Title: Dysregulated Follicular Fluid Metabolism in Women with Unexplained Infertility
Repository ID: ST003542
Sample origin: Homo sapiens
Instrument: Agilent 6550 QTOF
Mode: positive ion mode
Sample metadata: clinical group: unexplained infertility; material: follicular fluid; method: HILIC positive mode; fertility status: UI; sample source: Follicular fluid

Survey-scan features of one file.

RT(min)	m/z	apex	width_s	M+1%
16.23	361.1558	2.3e3	378	-
16.23	472.0905	2.2e3	57	-
16.23	215.0018	2.0e3	32	-
16.23	449.2049	1.9e3	28	-
16.29	437.2027	1.1e4	596	-
16.29	355.1672	1.0e4	603	-
16.29	451.2205	9.6e3	456	-
16.29	362.1711	8.8e3	618	-
16.29	273.0885	4.1e3	459	-
16.29	508.2401	3.4e3	417	-
16.29	465.2403	3.3e3	446	-
16.29	371.2173	1.9e3	14	-
16.29	447.1847	1.7e3	35	-
16.34	246.0772	8.2e3	543	-
16.34	146.0796	2.6e3	42	-
16.34	581.2935	2.3e3	308	-
16.34	470.0922	2.1e3	36	-
16.34	380.2515	1.7e3	39	-
16.41	360.1553	8.1e3	607	-
16.41	417.1766	6.6e3	446	-
16.41	470.1319	2.3e3	54	-
16.41	389.1475	2.1e3	57	-
16.41	341.1373	1.8e3	36	-
16.47	219.0847	3.5e3	154	-
16.47	218.2086	3.2e3	97	-
16.47	244.2246	2.6e3	39	-
16.52	272.2561	8.6e3	38	-
16.52	251.0854	7.8e3	35	-
16.52	516.3850	7.6e3	25	-
16.52	675.1712	7.3e3	111	37
16.52	379.2343	7.2e3	18	-
16.52	300.2872	4.4e3	28	-
16.52	502.3123	4.3e3	14	-
16.52	233.0822	3.9e3	508	-
16.52	674.1742	3.8e3	96	-
16.52	202.2153	3.0e3	27	-
16.52	318.2969	2.9e3	18	-
16.52	334.1395	2.7e3	413	-
16.52	379.1022	2.6e3	78	-
16.58	286.3079	1.1e4	32	-
16.58	232.0735	8.9e3	18	-
16.58	356.3491	6.5e3	17	-
16.58	291.1929	6.3e3	21	-
16.58	486.2882	4.1e3	42	-
16.58	393.1176	2.9e3	132	-
16.58	607.2609	2.8e3	14	-
16.58	520.3260	2.6e3	49	-
16.58	576.3132	2.5e3	407	-
16.64	372.3440	1.0e4	25	-
16.64	384.3432	9.8e3	14	-
16.64	543.3471	9.4e3	54	41
16.64	167.0328	7.9e3	14	-
16.64	533.2713	5.8e3	132	-
16.64	600.3542	5.2e3	39	-
16.64	549.4097	4.9e3	18	-
16.64	254.2453	4.6e3	32	-
16.64	314.3392	4.3e3	21	-
16.64	574.3235	4.0e3	47	-
16.64	310.3080	3.2e3	36	-
16.64	545.2793	2.7e3	75	-
16.64	239.1467	2.4e3	25	-
16.70	312.3595	5.2e3	29	-
16.70	293.1733	4.0e3	21	-
16.70	263.8816	2.9e3	29	-
16.70	427.3872	2.3e3	14	-
16.75	511.3359	8.4e3	18	-
16.75	355.0150	4.2e3	230	-
16.75	346.1751	3.3e3	175	-
16.75	164.9284	3.2e3	93	-
16.75	134.0697	3.1e3	53	-
16.75	456.2430	3.1e3	255	-
16.82	523.3556	9.1e3	14	38
16.82	481.3086	4.0e3	25	-
16.82	599.3842	2.3e3	21	-
16.88	749.5093	6.6e3	36	51
16.88	780.5449	5.6e3	15	-
16.88	591.4164	5.2e3	47	-
16.88	757.6158	4.2e3	22	-
16.88	463.1010	3.7e3	107	-
16.88	408.1994	3.2e3	74	-
16.88	572.3219	3.0e3	39	-
16.88	474.2398	3.0e3	459	-
16.88	323.1771	2.8e3	29	-
16.88	281.2928	2.5e3	22	-
16.88	753.5053	2.4e3	14	-
16.94	734.5627	8.7e3	18	-
16.94	241.2016	8.2e3	43	31
16.94	502.6717	6.5e3	36	87
16.94	572.4817	5.5e3	14	-
16.94	383.3163	5.1e3	36	-
16.94	500.2657	3.6e3	284	-
16.94	568.3567	3.4e3	43	-
16.94	303.1345	2.2e3	22	-
17.00	607.3855	1.0e4	14	49
17.00	226.1779	8.1e3	57	-
17.00	515.3165	7.6e3	54	37
17.00	296.2121	7.4e3	54	38
17.00	495.2625	4.6e3	47	-
17.00	796.6157	4.0e3	14	-
17.00	551.3191	3.8e3	78	-
